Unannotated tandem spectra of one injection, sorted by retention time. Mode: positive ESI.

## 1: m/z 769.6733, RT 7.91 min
peak(769.672, 100)
peak(569.390, 6)
peak(455.267, 5)
peak(249.076, 7)
peak(229.000, 5)
peak(214.986, 7)
peak(213.006, 7)
peak(197.010, 7)
peak(196.973, 6)
peak(194.993, 12)
peak(180.976, 5)
peak(180.005, 7)
peak(179.000, 18)
peak(164.983, 11)

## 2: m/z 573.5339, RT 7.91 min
peak(573.531, 100)
peak(571.517, 85)
peak(570.387, 17)
peak(500.451, 15)
peak(433.378, 12)
peak(391.323, 13)
peak(329.173, 15)
peak(314.188, 11)
peak(253.105, 16)
peak(239.127, 11)
peak(208.145, 13)
peak(187.022, 11)
peak(177.090, 12)
peak(177.074, 12)

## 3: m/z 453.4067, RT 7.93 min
peak(453.406, 100)
peak(395.271, 8)
peak(394.376, 17)
peak(393.382, 57)
peak(362.755, 9)
peak(336.326, 23)
peak(286.050, 30)
peak(266.225, 8)
peak(215.112, 10)
peak(198.155, 9)
peak(177.940, 9)
peak(166.059, 10)
peak(138.126, 35)
peak(123.121, 10)

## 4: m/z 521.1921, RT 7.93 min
peak(521.186, 100)
peak(519.483, 71)
peak(519.367, 18)
peak(519.326, 43)
peak(505.118, 14)
peak(501.245, 19)
peak(469.309, 16)
peak(446.385, 14)
peak(430.370, 22)
peak(407.305, 14)
peak(385.214, 16)
peak(271.266, 13)
peak(123.118, 18)
peak(101.069, 17)

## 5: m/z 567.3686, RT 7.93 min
peak(567.369, 100)
peak(565.353, 11)
peak(551.431, 11)
peak(387.213, 8)
peak(329.175, 8)
peak(328.174, 11)
peak(327.159, 42)
peak(325.140, 9)
peak(301.268, 9)
peak(278.180, 19)
peak(277.178, 42)
peak(234.067, 8)
peak(208.173, 9)
peak(122.991, 9)

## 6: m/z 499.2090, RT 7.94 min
peak(499.214, 18)
peak(497.327, 24)
peak(496.335, 15)
peak(475.190, 15)
peak(443.299, 16)
peak(314.014, 20)
peak(304.011, 100)
peak(227.036, 17)
peak(188.028, 20)
peak(187.021, 23)
peak(153.004, 19)
peak(141.075, 17)
peak(137.098, 16)
peak(97.099, 16)

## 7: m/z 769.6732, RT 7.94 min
peak(769.674, 100)
peak(455.315, 5)
peak(281.100, 6)
peak(263.091, 6)
peak(233.063, 6)
peak(229.001, 14)
peak(214.980, 9)
peak(198.993, 6)
peak(197.008, 6)
peak(194.993, 13)
peak(180.006, 5)
peak(179.002, 38)
peak(165.981, 6)
peak(164.980, 5)

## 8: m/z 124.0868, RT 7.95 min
peak(124.087, 100)
peak(123.969, 4)
peak(123.094, 19)

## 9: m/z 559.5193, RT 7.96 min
peak(559.519, 100)
peak(497.308, 3)
peak(488.439, 7)
peak(487.459, 4)
peak(487.423, 5)
peak(486.428, 21)
peak(420.385, 12)
peak(379.213, 10)
peak(352.202, 3)
peak(342.285, 3)
peak(296.193, 3)
peak(289.183, 4)
peak(123.116, 5)
peak(120.995, 5)

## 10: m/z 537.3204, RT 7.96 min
peak(537.324, 100)
peak(534.329, 10)
peak(534.289, 11)
peak(453.266, 10)
peak(445.448, 11)
peak(423.219, 11)
peak(371.080, 10)
peak(369.138, 11)
peak(356.064, 12)
peak(306.180, 13)
peak(297.078, 9)
peak(283.280, 30)
peak(244.108, 11)
peak(181.161, 11)

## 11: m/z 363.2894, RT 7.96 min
peak(363.287, 100)
peak(361.314, 38)
peak(361.272, 12)
peak(345.333, 14)
peak(290.211, 18)
peak(231.210, 14)
peak(226.105, 14)
peak(195.036, 15)
peak(185.057, 12)
peak(180.070, 14)
peak(177.019, 18)
peak(163.150, 15)
peak(135.117, 25)
peak(103.024, 18)

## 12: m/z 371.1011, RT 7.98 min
peak(371.097, 7)
peak(369.429, 5)
peak(357.077, 11)
peak(356.076, 12)
peak(355.070, 100)
peak(299.054, 7)
peak(287.008, 5)
peak(286.009, 8)
peak(285.008, 15)
peak(268.974, 5)
peak(267.000, 26)
peak(265.020, 4)
peak(251.963, 6)
peak(250.969, 13)

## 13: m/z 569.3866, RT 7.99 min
peak(569.385, 100)
peak(567.367, 75)
peak(498.445, 10)
peak(432.394, 12)
peak(329.174, 35)
peak(327.158, 31)
peak(326.173, 11)
peak(313.183, 13)
peak(306.239, 8)
peak(279.192, 15)
peak(278.172, 12)
peak(277.178, 77)
peak(254.894, 8)
peak(235.111, 9)

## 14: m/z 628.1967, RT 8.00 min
peak(445.119, 32)
peak(373.097, 18)
peak(372.103, 39)
peak(371.101, 100)
peak(359.029, 10)
peak(357.066, 10)
peak(356.067, 23)
peak(355.069, 63)
peak(299.061, 24)
peak(297.084, 11)
peak(285.010, 16)
peak(281.049, 22)
peak(266.998, 19)
peak(223.064, 43)

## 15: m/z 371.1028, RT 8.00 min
peak(369.438, 14)
peak(369.302, 7)
peak(357.067, 34)
peak(356.067, 37)
peak(355.071, 100)
peak(310.317, 7)
peak(299.063, 13)
peak(285.011, 22)
peak(268.982, 8)
peak(267.004, 29)
peak(251.971, 6)
peak(248.980, 9)
peak(151.026, 8)
peak(115.073, 7)

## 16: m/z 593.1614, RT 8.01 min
peak(577.121, 13)
peak(489.061, 12)
peak(375.069, 12)
peak(371.113, 16)
peak(357.069, 31)
peak(356.074, 16)
peak(355.072, 100)
peak(347.229, 12)
peak(299.054, 11)
peak(240.097, 17)
peak(239.095, 28)
peak(225.042, 13)
peak(221.078, 15)
peak(97.100, 11)

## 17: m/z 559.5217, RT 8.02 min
peak(559.520, 100)
peak(515.330, 12)
peak(488.445, 5)
peak(487.432, 10)
peak(486.428, 30)
peak(460.269, 3)
peak(459.269, 3)
peak(422.399, 2)
peak(421.386, 3)
peak(420.384, 8)
peak(404.204, 3)
peak(403.203, 6)
peak(375.363, 2)
peak(123.116, 7)

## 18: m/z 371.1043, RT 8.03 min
peak(369.425, 96)
peak(355.320, 97)
peak(286.014, 65)
peak(269.267, 71)
peak(267.996, 82)
peak(250.968, 60)
peak(227.124, 68)
peak(215.177, 77)
peak(203.215, 68)
peak(203.086, 100)
peak(129.056, 79)
peak(110.104, 81)
peak(109.098, 97)
peak(107.071, 71)

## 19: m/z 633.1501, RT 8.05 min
peak(633.151, 100)
peak(626.339, 24)
peak(433.409, 32)
peak(425.291, 26)
peak(383.290, 29)
peak(374.214, 28)
peak(351.215, 23)
peak(307.149, 24)
peak(290.285, 30)
peak(239.119, 30)
peak(209.155, 30)
peak(123.081, 28)
peak(118.084, 26)
peak(99.077, 23)

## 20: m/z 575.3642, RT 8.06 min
peak(573.583, 11)
peak(573.531, 72)
peak(572.527, 9)
peak(538.311, 7)
peak(537.311, 100)
peak(516.329, 10)
peak(515.325, 37)
peak(500.446, 10)
peak(459.261, 12)
peak(403.207, 17)
peak(347.139, 9)
peak(291.078, 9)
peak(215.053, 6)
peak(197.035, 7)

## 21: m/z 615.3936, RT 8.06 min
peak(613.425, 19)
peak(579.429, 21)
peak(559.528, 20)
peak(515.223, 23)
peak(501.325, 32)
peak(473.298, 18)
peak(445.097, 19)
peak(431.110, 18)
peak(356.061, 19)
peak(331.126, 26)
peak(258.018, 20)
peak(118.083, 21)
peak(109.098, 22)
peak(101.072, 100)

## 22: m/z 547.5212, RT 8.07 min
peak(547.520, 100)
peak(545.504, 12)
peak(545.390, 5)
peak(475.431, 6)
peak(474.429, 19)
peak(473.417, 3)
peak(472.415, 5)
peak(446.430, 3)
peak(409.381, 2)
peak(408.390, 3)
peak(183.174, 9)
peak(124.123, 2)
peak(123.115, 9)
peak(105.000, 1)

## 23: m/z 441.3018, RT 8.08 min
peak(441.299, 100)
peak(439.335, 7)
peak(439.248, 3)
peak(329.183, 3)
peak(314.183, 4)
peak(271.127, 5)
peak(233.167, 3)
peak(197.099, 5)
peak(189.166, 4)
peak(149.088, 5)
peak(133.063, 3)
peak(129.970, 4)
peak(123.079, 4)
peak(111.080, 5)

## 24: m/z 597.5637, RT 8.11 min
peak(597.562, 100)
peak(595.352, 23)
peak(580.555, 7)
peak(579.555, 22)
peak(538.312, 3)
peak(537.305, 7)
peak(527.307, 4)
peak(345.283, 4)
peak(300.236, 3)
peak(283.090, 4)
peak(277.237, 3)
peak(273.218, 3)
peak(243.082, 4)
peak(81.029, 3)

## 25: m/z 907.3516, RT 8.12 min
peak(907.351, 100)
peak(905.689, 4)
peak(904.651, 3)
peak(904.592, 3)
peak(848.432, 3)
peak(848.376, 3)
peak(779.590, 3)
peak(602.494, 3)
peak(575.231, 3)
peak(561.371, 3)
peak(559.534, 3)
peak(437.204, 3)
peak(433.106, 3)
peak(307.211, 3)

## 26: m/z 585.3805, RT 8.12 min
peak(585.377, 100)
peak(583.367, 16)
peak(582.356, 1)
peak(551.422, 1)
peak(525.341, 1)
peak(519.372, 1)
peak(415.183, 1)
peak(401.202, 3)
peak(339.300, 1)
peak(334.318, 1)
peak(299.118, 1)
peak(279.190, 1)
peak(212.045, 1)
peak(190.163, 1)

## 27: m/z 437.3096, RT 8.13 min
peak(437.306, 100)
peak(435.392, 16)
peak(435.283, 30)
peak(420.288, 12)
peak(397.306, 20)
peak(391.287, 11)
peak(377.212, 10)
peak(312.182, 11)
peak(284.292, 13)
peak(253.095, 15)
peak(238.226, 10)
peak(168.974, 13)
peak(127.108, 13)
peak(95.049, 10)

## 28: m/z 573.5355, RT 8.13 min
peak(573.534, 100)
peak(571.522, 15)
peak(571.410, 8)
peak(555.366, 4)
peak(502.456, 7)
peak(501.479, 4)
peak(501.444, 6)
peak(500.446, 14)
peak(434.400, 5)
peak(207.138, 6)
peak(196.134, 4)
peak(163.076, 4)
peak(123.114, 12)
peak(101.074, 3)

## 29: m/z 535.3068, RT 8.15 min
peak(535.309, 96)
peak(533.465, 31)
peak(533.426, 28)
peak(533.344, 33)
peak(532.359, 25)
peak(532.327, 26)
peak(491.230, 17)
peak(472.358, 45)
peak(471.342, 100)
peak(417.299, 20)
peak(365.296, 25)
peak(309.205, 21)
peak(282.279, 24)
peak(252.054, 27)

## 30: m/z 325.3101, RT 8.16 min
peak(325.314, 100)
peak(286.278, 20)
peak(285.284, 62)
peak(282.317, 13)
peak(268.273, 16)
peak(267.265, 26)
peak(257.243, 20)
peak(163.150, 15)
peak(151.151, 13)
peak(114.137, 15)
peak(113.131, 17)
peak(111.117, 21)
peak(107.088, 17)
peak(103.075, 13)

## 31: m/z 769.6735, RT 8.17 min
peak(769.671, 100)
peak(417.261, 4)
peak(267.090, 4)
peak(247.012, 5)
peak(229.002, 5)
peak(219.034, 4)
peak(214.986, 4)
peak(214.007, 7)
peak(213.004, 12)
peak(196.973, 4)
peak(194.992, 7)
peak(180.994, 5)
peak(180.978, 6)
peak(179.002, 14)

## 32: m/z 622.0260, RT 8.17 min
peak(622.028, 100)
peak(619.485, 20)
peak(619.428, 12)
peak(540.384, 10)
peak(540.016, 13)
peak(531.434, 7)
peak(528.388, 8)
peak(475.992, 19)
peak(413.980, 10)
peak(381.298, 7)
peak(311.949, 8)
peak(266.926, 8)
peak(229.910, 8)
peak(211.017, 8)

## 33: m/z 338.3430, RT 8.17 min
peak(321.313, 27)
peak(312.109, 28)
peak(256.266, 39)
peak(244.843, 29)
peak(243.196, 37)
peak(242.191, 24)
peak(198.187, 34)
peak(186.179, 38)
peak(184.164, 51)
peak(163.142, 33)
peak(139.147, 32)
peak(111.114, 51)
peak(107.083, 100)
peak(97.100, 50)

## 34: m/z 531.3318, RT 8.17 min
peak(531.329, 100)
peak(529.345, 31)
peak(528.337, 15)
peak(490.388, 15)
peak(481.446, 16)
peak(419.209, 15)
peak(377.191, 15)
peak(345.207, 18)
peak(344.194, 21)
peak(289.181, 18)
peak(229.161, 17)
peak(227.143, 28)
peak(195.096, 14)
peak(162.909, 16)

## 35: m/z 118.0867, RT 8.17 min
peak(118.086, 100)
peak(115.963, 4)
peak(75.057, 12)

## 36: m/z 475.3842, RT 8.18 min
peak(475.387, 61)
peak(457.368, 58)
peak(438.315, 27)
peak(425.356, 21)
peak(418.382, 24)
peak(417.261, 23)
peak(289.182, 57)
peak(273.191, 34)
peak(167.181, 23)
peak(120.997, 39)
peak(111.118, 24)
peak(105.001, 100)
peak(102.986, 25)
peak(97.102, 24)

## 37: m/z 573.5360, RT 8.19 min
peak(573.534, 100)
peak(571.511, 9)
peak(571.466, 5)
peak(571.437, 3)
peak(570.382, 4)
peak(502.469, 3)
peak(501.445, 11)
peak(500.440, 8)
peak(434.407, 3)
peak(281.194, 3)
peak(206.089, 3)
peak(191.139, 3)
peak(168.135, 3)
peak(123.116, 5)

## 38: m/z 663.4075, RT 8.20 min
peak(663.406, 100)
peak(607.400, 9)
peak(552.346, 10)
peak(551.329, 7)
peak(394.298, 6)
peak(379.228, 6)
peak(345.156, 8)
peak(301.143, 6)
peak(291.182, 6)
peak(289.103, 6)
peak(234.011, 6)
peak(193.098, 10)
peak(191.112, 6)
peak(123.083, 8)

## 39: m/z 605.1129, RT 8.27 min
peak(605.116, 100)
peak(603.496, 8)
peak(602.484, 13)
peak(544.290, 7)
peak(477.172, 6)
peak(403.996, 9)
peak(371.099, 6)
peak(305.251, 7)
peak(228.093, 8)
peak(221.992, 6)
peak(182.991, 6)
peak(180.005, 6)
peak(159.137, 6)
peak(123.087, 9)

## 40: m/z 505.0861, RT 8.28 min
peak(491.046, 50)
peak(490.055, 73)
peak(489.058, 100)
peak(459.296, 24)
peak(421.000, 28)
peak(419.998, 33)
peak(418.990, 54)
peak(403.971, 26)
peak(402.977, 28)
peak(401.984, 25)
peak(400.987, 73)
peak(384.954, 38)
peak(347.173, 23)
peak(149.044, 30)

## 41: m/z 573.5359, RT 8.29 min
peak(573.534, 100)
peak(571.518, 5)
peak(571.473, 2)
peak(571.403, 16)
peak(502.460, 3)
peak(501.457, 3)
peak(500.445, 10)
peak(498.432, 2)
peak(436.402, 2)
peak(434.399, 3)
peak(123.116, 8)
peak(118.087, 2)
peak(110.077, 2)
peak(101.069, 3)

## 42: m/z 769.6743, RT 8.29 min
peak(769.672, 100)
peak(459.310, 4)
peak(449.297, 4)
peak(432.185, 10)
peak(431.181, 32)
peak(367.318, 6)
peak(281.103, 6)
peak(213.005, 5)
peak(197.010, 9)
peak(194.995, 20)
peak(180.002, 6)
peak(178.999, 24)
peak(165.982, 4)
peak(164.982, 7)

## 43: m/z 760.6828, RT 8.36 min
peak(760.687, 10)
peak(445.341, 6)
peak(424.351, 46)
peak(423.345, 100)
peak(339.340, 22)
peak(338.340, 48)
peak(321.323, 5)
peak(303.303, 4)
peak(255.158, 56)
peak(240.273, 4)
peak(235.169, 7)
peak(196.140, 6)
peak(195.138, 36)
peak(111.080, 5)

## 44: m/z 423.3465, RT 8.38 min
peak(421.341, 20)
peak(403.371, 15)
peak(383.297, 16)
peak(314.147, 16)
peak(297.284, 17)
peak(255.160, 79)
peak(231.209, 14)
peak(199.098, 16)
peak(195.139, 100)
peak(193.159, 21)
peak(191.146, 23)
peak(184.070, 36)
peak(149.135, 18)
peak(123.111, 16)

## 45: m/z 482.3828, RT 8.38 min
peak(441.302, 7)
peak(424.345, 32)
peak(423.345, 100)
peak(365.406, 9)
peak(321.160, 10)
peak(255.157, 64)
peak(214.058, 8)
peak(199.099, 8)
peak(199.004, 11)
peak(196.142, 8)
peak(195.135, 72)
peak(191.126, 8)
peak(169.094, 9)
peak(107.086, 9)

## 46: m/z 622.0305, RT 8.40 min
peak(622.026, 100)
peak(619.460, 9)
peak(584.490, 6)
peak(540.002, 7)
peak(490.422, 7)
peak(487.329, 6)
peak(455.985, 6)
peak(433.983, 8)
peak(415.973, 10)
peak(393.973, 22)
peak(301.097, 7)
peak(277.132, 6)
peak(229.914, 6)
peak(120.090, 6)

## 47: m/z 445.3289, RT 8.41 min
peak(445.323, 100)
peak(429.083, 28)
peak(427.361, 25)
peak(401.343, 20)
peak(386.330, 19)
peak(366.024, 14)
peak(360.012, 14)
peak(285.236, 23)
peak(277.210, 15)
peak(266.186, 16)
peak(265.020, 16)
peak(197.225, 14)
peak(133.100, 14)
peak(97.105, 20)

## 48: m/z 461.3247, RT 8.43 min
peak(461.324, 100)
peak(459.368, 4)
peak(372.096, 4)
peak(371.104, 3)
peak(359.021, 3)
peak(355.067, 7)
peak(299.066, 4)
peak(293.138, 4)
peak(281.044, 3)
peak(225.042, 9)
peak(223.063, 18)
peak(207.035, 6)
peak(165.173, 3)
peak(95.084, 3)

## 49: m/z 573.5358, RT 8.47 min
peak(573.536, 100)
peak(571.511, 4)
peak(571.409, 5)
peak(502.462, 12)
peak(501.451, 9)
peak(500.448, 9)
peak(474.464, 4)
peak(465.349, 4)
peak(437.410, 4)
peak(307.111, 5)
peak(283.159, 5)
peak(207.096, 3)
peak(177.088, 8)
peak(123.120, 13)

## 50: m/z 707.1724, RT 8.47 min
peak(707.170, 100)
peak(477.078, 6)
peak(446.109, 6)
peak(373.106, 10)
peak(371.096, 8)
peak(358.071, 9)
peak(345.306, 6)
peak(288.064, 5)
peak(283.050, 5)
peak(227.066, 6)
peak(226.064, 6)
peak(224.098, 6)
peak(223.060, 8)
peak(123.085, 5)

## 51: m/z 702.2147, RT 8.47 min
peak(447.118, 22)
peak(446.118, 24)
peak(445.120, 58)
peak(430.077, 21)
peak(373.093, 23)
peak(372.101, 46)
peak(371.102, 53)
peak(359.031, 36)
peak(355.070, 100)
peak(299.066, 26)
peak(297.082, 47)
peak(266.995, 21)
peak(225.044, 19)
peak(223.064, 28)

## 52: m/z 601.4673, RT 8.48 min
peak(599.555, 100)
peak(598.351, 25)
peak(528.471, 70)
peak(509.414, 24)
peak(230.984, 31)
peak(229.003, 46)
peak(196.966, 24)
peak(194.997, 67)
peak(179.001, 41)
peak(164.990, 28)
peak(142.995, 30)
peak(124.119, 28)
peak(123.073, 24)
peak(101.074, 31)

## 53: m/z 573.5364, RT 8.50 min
peak(573.533, 100)
peak(571.448, 4)
peak(570.392, 3)
peak(503.468, 4)
peak(502.458, 12)
peak(501.442, 18)
peak(500.444, 27)
peak(436.414, 5)
peak(434.400, 7)
peak(257.215, 3)
peak(242.208, 4)
peak(241.221, 6)
peak(123.118, 6)
peak(99.116, 3)

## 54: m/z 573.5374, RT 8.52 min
peak(573.533, 100)
peak(571.495, 5)
peak(571.378, 4)
peak(503.453, 3)
peak(502.458, 9)
peak(501.441, 17)
peak(500.447, 18)
peak(434.400, 5)
peak(341.125, 3)
peak(307.203, 4)
peak(241.213, 9)
peak(152.082, 3)
peak(123.118, 8)
peak(85.103, 4)

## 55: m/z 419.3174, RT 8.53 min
peak(417.412, 30)
peak(417.361, 63)
peak(402.375, 32)
peak(361.343, 56)
peak(360.256, 40)
peak(359.373, 36)
peak(294.218, 55)
peak(203.184, 33)
peak(189.163, 36)
peak(184.069, 41)
peak(150.145, 51)
peak(149.023, 50)
peak(127.149, 100)
peak(85.100, 30)

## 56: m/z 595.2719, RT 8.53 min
peak(595.270, 100)
peak(354.140, 25)
peak(343.302, 27)
peak(338.346, 26)
peak(338.226, 26)
peak(334.173, 29)
peak(311.320, 30)
peak(310.307, 44)
peak(309.211, 30)
peak(297.079, 33)
peak(282.265, 29)
peak(204.044, 27)
peak(141.127, 33)
peak(101.070, 26)

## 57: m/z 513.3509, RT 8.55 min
peak(513.355, 92)
peak(511.347, 30)
peak(511.296, 18)
peak(493.261, 21)
peak(458.283, 18)
peak(457.284, 71)
peak(455.299, 28)
peak(402.223, 23)
peak(401.222, 100)
peak(345.163, 50)
peak(329.173, 41)
peak(289.101, 18)
peak(239.194, 16)
peak(222.162, 21)

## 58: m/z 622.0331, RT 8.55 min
peak(622.029, 100)
peak(619.436, 4)
peak(581.381, 7)
peak(559.388, 7)
peak(558.026, 9)
peak(540.007, 8)
peak(478.982, 5)
peak(477.993, 5)
peak(308.996, 6)
peak(285.962, 4)
peak(225.121, 5)
peak(186.968, 8)
peak(178.131, 5)
peak(173.152, 5)

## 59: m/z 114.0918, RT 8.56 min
peak(114.125, 8)
peak(114.093, 100)
peak(114.063, 13)
peak(113.070, 5)

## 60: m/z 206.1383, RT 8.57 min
peak(188.127, 62)
peak(170.111, 43)
peak(165.101, 27)
peak(135.116, 9)
peak(117.091, 47)
peak(102.058, 69)
peak(76.077, 100)

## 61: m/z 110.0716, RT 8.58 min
peak(110.441, 6)
peak(110.070, 100)
peak(109.076, 14)

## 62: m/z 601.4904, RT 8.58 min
peak(601.483, 100)
peak(599.444, 40)
peak(557.369, 26)
peak(528.474, 69)
peak(350.307, 24)
peak(320.121, 25)
peak(313.310, 24)
peak(249.078, 27)
peak(229.009, 24)
peak(194.997, 21)
peak(164.989, 41)
peak(123.115, 26)
peak(101.074, 25)
peak(99.044, 21)

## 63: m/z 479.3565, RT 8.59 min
peak(479.353, 100)
peak(463.395, 5)
peak(462.351, 4)
peak(293.155, 13)
peak(240.152, 9)
peak(239.149, 22)
peak(223.138, 7)
peak(221.136, 60)
peak(206.113, 5)
peak(183.082, 12)
peak(169.193, 6)
peak(141.162, 5)
peak(137.044, 6)
peak(137.011, 5)

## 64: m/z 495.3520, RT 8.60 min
peak(495.348, 22)
peak(493.472, 12)
peak(479.334, 11)
peak(475.407, 13)
peak(310.152, 17)
peak(309.153, 71)
peak(265.166, 12)
peak(238.131, 21)
peak(237.130, 100)
peak(222.110, 12)
peak(199.174, 10)
peak(183.135, 11)
peak(85.073, 9)
peak(80.052, 10)

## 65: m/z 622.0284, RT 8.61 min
peak(622.034, 100)
peak(620.171, 7)
peak(620.119, 18)
peak(619.117, 34)
peak(568.335, 9)
peak(567.330, 8)
peak(521.018, 9)
peak(400.139, 9)
peak(393.967, 20)
peak(343.075, 14)
peak(274.931, 8)
peak(245.934, 7)
peak(213.913, 8)
peak(118.090, 9)

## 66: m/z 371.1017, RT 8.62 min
peak(357.073, 20)
peak(356.075, 18)
peak(355.071, 100)
peak(353.320, 11)
peak(351.364, 12)
peak(326.247, 7)
peak(299.062, 13)
peak(286.011, 7)
peak(285.007, 21)
peak(268.974, 13)
peak(267.001, 32)
peak(149.043, 13)
peak(95.084, 7)
peak(91.056, 8)

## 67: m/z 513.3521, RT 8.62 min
peak(513.359, 31)
peak(511.342, 31)
peak(461.803, 11)
peak(458.297, 31)
peak(457.284, 100)
peak(402.228, 24)
peak(401.225, 58)
peak(346.163, 19)
peak(345.162, 32)
peak(289.096, 30)
peak(207.206, 12)
peak(167.183, 11)
peak(124.084, 15)
peak(97.101, 12)

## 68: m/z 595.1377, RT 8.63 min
peak(371.101, 23)
peak(357.071, 17)
peak(356.071, 35)
peak(355.070, 97)
peak(301.060, 14)
peak(300.064, 32)
peak(299.062, 100)
peak(298.084, 23)
peak(297.083, 94)
peak(282.052, 16)
peak(281.052, 71)
peak(266.999, 15)
peak(265.019, 16)
peak(223.063, 41)

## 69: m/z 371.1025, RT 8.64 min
peak(371.101, 22)
peak(369.428, 9)
peak(357.063, 13)
peak(356.069, 32)
peak(355.071, 100)
peak(351.365, 10)
peak(299.065, 18)
peak(285.011, 31)
peak(281.051, 12)
peak(268.981, 13)
peak(268.004, 16)
peak(267.001, 26)
peak(265.019, 8)
peak(248.992, 8)

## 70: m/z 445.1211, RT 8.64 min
peak(445.116, 36)
peak(431.090, 39)
peak(430.087, 100)
peak(429.081, 52)
peak(361.026, 18)
peak(360.030, 43)
peak(359.034, 49)
peak(341.019, 67)
peak(325.989, 27)
peak(324.981, 36)
peak(299.058, 20)
peak(109.000, 21)
peak(83.087, 15)
peak(79.019, 15)

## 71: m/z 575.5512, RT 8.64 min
peak(575.553, 100)
peak(573.534, 27)
peak(517.342, 4)
peak(515.328, 5)
peak(503.463, 5)
peak(502.460, 16)
peak(500.447, 3)
peak(475.295, 4)
peak(436.410, 3)
peak(403.209, 3)
peak(363.171, 4)
peak(251.052, 3)
peak(124.118, 3)
peak(123.118, 8)

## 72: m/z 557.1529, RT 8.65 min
peak(557.151, 100)
peak(555.433, 10)
peak(555.366, 13)
peak(541.375, 45)
peak(536.430, 12)
peak(485.321, 47)
peak(429.258, 46)
peak(373.189, 28)
peak(373.101, 10)
peak(354.267, 9)
peak(317.131, 13)
peak(301.064, 11)
peak(299.265, 9)
peak(165.161, 8)

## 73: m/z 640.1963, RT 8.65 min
peak(640.192, 100)
peak(638.159, 48)
peak(637.153, 21)
peak(371.108, 20)
peak(357.072, 19)
peak(356.067, 26)
peak(355.069, 80)
peak(299.055, 24)
peak(281.054, 29)
peak(268.004, 26)
peak(251.046, 23)
peak(239.094, 20)
peak(237.082, 50)
peak(221.082, 27)

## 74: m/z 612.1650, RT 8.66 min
peak(612.167, 19)
peak(373.084, 18)
peak(371.102, 19)
peak(357.068, 20)
peak(356.071, 25)
peak(355.070, 100)
peak(300.059, 22)
peak(299.063, 89)
peak(298.086, 22)
peak(297.082, 78)
peak(281.051, 49)
peak(225.043, 28)
peak(223.063, 67)
peak(207.032, 21)

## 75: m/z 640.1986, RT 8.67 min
peak(640.192, 100)
peak(601.482, 43)
peak(553.303, 27)
peak(371.105, 35)
peak(356.074, 29)
peak(299.061, 46)
peak(297.081, 33)
peak(285.002, 34)
peak(283.038, 30)
peak(281.051, 28)
peak(267.000, 67)
peak(207.030, 32)
peak(124.087, 45)
peak(101.073, 47)

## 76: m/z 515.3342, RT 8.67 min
peak(515.337, 100)
peak(513.420, 7)
peak(480.407, 5)
peak(475.303, 13)
peak(420.240, 8)
peak(363.170, 15)
peak(341.311, 6)
peak(307.116, 6)
peak(291.085, 4)
peak(251.047, 8)
peak(190.021, 4)
peak(153.165, 4)
peak(97.103, 5)
peak(95.094, 8)

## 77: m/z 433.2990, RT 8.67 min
peak(431.388, 64)
peak(431.349, 36)
peak(431.203, 43)
peak(431.170, 100)
peak(371.235, 34)
peak(219.196, 39)
peak(213.161, 36)
peak(213.007, 39)
peak(203.091, 33)
peak(197.010, 40)
peak(155.110, 35)
peak(123.119, 36)
peak(97.099, 41)
peak(85.104, 46)

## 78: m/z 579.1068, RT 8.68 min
peak(579.104, 33)
peak(577.560, 27)
peak(576.551, 78)
peak(575.548, 36)
peak(565.078, 25)
peak(564.075, 54)
peak(563.074, 100)
peak(503.460, 14)
peak(477.002, 14)
peak(475.998, 18)
peak(475.008, 46)
peak(400.984, 11)
peak(341.017, 13)
peak(281.050, 11)

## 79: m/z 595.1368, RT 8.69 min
peak(373.089, 40)
peak(356.063, 48)
peak(355.069, 61)
peak(301.055, 34)
peak(300.057, 24)
peak(299.063, 77)
peak(298.088, 33)
peak(297.078, 99)
peak(281.051, 82)
peak(266.999, 31)
peak(224.070, 20)
peak(223.064, 100)
peak(222.080, 21)
peak(207.029, 26)

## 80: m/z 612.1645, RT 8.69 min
peak(595.123, 19)
peak(375.072, 15)
peak(373.079, 16)
peak(371.097, 20)
peak(356.061, 15)
peak(355.066, 40)
peak(300.081, 18)
peak(300.051, 18)
peak(299.059, 100)
peak(298.080, 18)
peak(297.077, 28)
peak(281.048, 38)
peak(225.040, 38)
peak(223.061, 38)

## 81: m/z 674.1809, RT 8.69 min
peak(671.605, 37)
peak(579.104, 45)
peak(563.070, 44)
peak(511.417, 42)
peak(476.014, 43)
peak(475.002, 100)
peak(422.987, 39)
peak(357.049, 40)
peak(301.049, 41)
peak(283.040, 70)
peak(225.044, 37)
peak(223.061, 80)
peak(206.988, 40)
peak(168.057, 37)

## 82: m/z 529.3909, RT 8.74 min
peak(529.394, 100)
peak(527.466, 22)
peak(527.363, 40)
peak(345.307, 16)
peak(345.223, 18)
peak(343.190, 22)
peak(303.121, 31)
peak(291.196, 16)
peak(273.194, 17)
peak(241.214, 17)
peak(238.188, 12)
peak(124.086, 12)
peak(123.048, 12)
peak(111.116, 20)

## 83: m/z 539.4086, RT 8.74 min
peak(539.414, 100)
peak(537.536, 52)
peak(537.481, 12)
peak(537.438, 12)
peak(537.395, 33)
peak(485.355, 10)
peak(478.349, 10)
peak(429.244, 11)
peak(297.193, 13)
peak(282.280, 66)
peak(281.316, 10)
peak(267.272, 9)
peak(209.159, 9)
peak(101.073, 25)

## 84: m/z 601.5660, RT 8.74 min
peak(601.572, 100)
peak(599.547, 44)
peak(599.437, 26)
peak(599.342, 18)
peak(528.480, 18)
peak(463.445, 18)
peak(419.239, 33)
peak(301.099, 33)
peak(253.102, 21)
peak(229.005, 23)
peak(213.005, 38)
peak(196.984, 20)
peak(179.000, 21)
peak(123.118, 37)

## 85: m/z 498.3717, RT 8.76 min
peak(461.470, 2)
peak(440.336, 16)
peak(439.334, 69)
peak(384.276, 4)
peak(383.259, 5)
peak(312.172, 4)
peak(272.141, 8)
peak(271.145, 56)
peak(256.113, 4)
peak(233.088, 3)
peak(216.088, 11)
peak(215.084, 100)
peak(160.026, 5)
peak(159.021, 53)

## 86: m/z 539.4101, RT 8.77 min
peak(537.538, 62)
peak(537.441, 10)
peak(537.387, 8)
peak(485.327, 8)
peak(461.314, 7)
peak(373.196, 9)
peak(366.172, 7)
peak(299.310, 22)
peak(283.286, 27)
peak(282.279, 100)
peak(281.299, 18)
peak(245.041, 7)
peak(182.153, 7)
peak(101.070, 50)

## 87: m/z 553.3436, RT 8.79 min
peak(553.344, 3)
peak(551.633, 4)
peak(551.398, 5)
peak(551.369, 6)
peak(550.629, 4)
peak(538.306, 7)
peak(537.458, 11)
peak(499.269, 4)
peak(498.285, 33)
peak(497.280, 100)
peak(441.215, 6)
peak(296.257, 3)
peak(282.284, 4)
peak(257.214, 8)

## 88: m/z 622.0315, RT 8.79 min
peak(622.031, 100)
peak(564.361, 4)
peak(540.000, 10)
peak(511.258, 6)
peak(508.177, 4)
peak(477.985, 6)
peak(475.339, 4)
peak(419.230, 6)
peak(344.081, 4)
peak(343.077, 6)
peak(307.101, 4)
peak(290.931, 4)
peak(290.009, 6)
peak(228.905, 8)

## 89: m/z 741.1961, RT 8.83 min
peak(505.105, 21)
peak(504.109, 34)
peak(503.106, 61)
peak(431.091, 18)
peak(430.090, 19)
peak(429.087, 21)
peak(359.028, 21)
peak(355.067, 27)
peak(341.017, 23)
peak(326.966, 15)
peak(300.063, 22)
peak(299.060, 100)
peak(281.050, 24)
peak(239.094, 23)

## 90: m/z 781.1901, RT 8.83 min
peak(781.187, 100)
peak(447.128, 7)
peak(446.112, 9)
peak(389.112, 6)
peak(373.098, 8)
peak(372.100, 11)
peak(371.106, 16)
peak(358.067, 6)
peak(357.064, 6)
peak(356.066, 14)
peak(343.006, 6)
peak(301.065, 6)
peak(282.054, 6)
peak(281.053, 6)

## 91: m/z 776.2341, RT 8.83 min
peak(776.224, 33)
peak(772.681, 62)
peak(446.120, 38)
peak(445.118, 49)
peak(389.114, 25)
peak(372.100, 36)
peak(371.099, 100)
peak(359.027, 29)
peak(357.067, 49)
peak(355.066, 93)
peak(341.018, 29)
peak(299.063, 47)
peak(297.085, 45)
peak(285.008, 25)

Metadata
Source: Homo sapiens
Mass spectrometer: maXis
Study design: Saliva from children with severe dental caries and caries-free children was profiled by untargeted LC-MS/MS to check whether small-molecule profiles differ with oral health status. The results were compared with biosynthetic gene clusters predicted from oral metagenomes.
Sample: extract: methanol-water (4:1); method: C18 reverse phase, ESI positive, maXis; dentition stage: Primary; clinical group: healthy, caries free; material: saliva
Data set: Children Saliva
